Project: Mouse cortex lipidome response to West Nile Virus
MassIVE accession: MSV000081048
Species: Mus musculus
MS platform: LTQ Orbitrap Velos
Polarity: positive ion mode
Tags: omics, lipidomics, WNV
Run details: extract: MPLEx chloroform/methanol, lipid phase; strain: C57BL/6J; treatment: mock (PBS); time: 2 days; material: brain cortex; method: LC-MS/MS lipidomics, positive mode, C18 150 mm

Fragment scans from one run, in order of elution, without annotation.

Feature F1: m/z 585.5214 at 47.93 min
353.418:16 343.341:9 299.303:14 287.210:28 281.257:24 271.261:16 269.187:100 203.158:32 187.078:8 171.104:13

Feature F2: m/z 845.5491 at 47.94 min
827.688:19 785.686:22 758.506:35 757.562:14 722.612:14 715.183:19 660.588:67 585.586:100 559.204:43 547.071:18

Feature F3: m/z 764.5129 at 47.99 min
746.530:7 624.469:2 623.523:100 622.505:8 621.522:5 401.327:3 400.275:2 399.296:1 364.280:2 184.024:1

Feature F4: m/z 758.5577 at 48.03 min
740.592:2 701.180:1 699.986:11 617.594:2 503.168:4 429.092:3 281.044:5 185.995:8 184.993:25 184.001:100

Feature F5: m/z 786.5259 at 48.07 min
743.456:25 725.450:15 663.492:12 645.477:85 627.471:15 623.492:16 601.518:14 184.073:100 164.008:34 120.966:29

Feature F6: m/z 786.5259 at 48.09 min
758.415:26 743.606:100 688.370:9 687.598:24 646.528:11 645.558:25 606.468:13 601.570:19 569.403:9 460.418:32

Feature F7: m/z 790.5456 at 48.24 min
790.539:33 655.001:7 649.519:37 644.642:6 399.252:11 365.244:12 360.766:6 341.304:28 264.268:49 184.073:100

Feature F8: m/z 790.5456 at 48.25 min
772.615:5 710.637:48 649.479:100 610.530:14 548.555:23 530.514:20 527.521:2 341.272:11 291.096:3 197.088:2

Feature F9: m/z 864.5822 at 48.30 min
846.542:14 784.617:22 764.640:6 741.548:8 681.507:9 607.528:10 554.534:10 480.379:7 258.053:7 184.101:100

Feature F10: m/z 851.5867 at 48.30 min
732.573:2 324.290:3 279.267:7 185.076:3 184.073:18 121.101:3 102.055:100 95.085:3 93.070:2 91.054:2

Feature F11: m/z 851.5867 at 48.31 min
833.661:6 806.514:28 732.640:3 666.583:3 607.513:100 566.215:23 496.318:5 385.260:18 324.263:25 293.258:3

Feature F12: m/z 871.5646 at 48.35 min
853.732:64 853.064:55 841.164:46 812.861:33 731.577:49 730.360:41 672.771:43 633.220:43 611.752:100 220.167:42
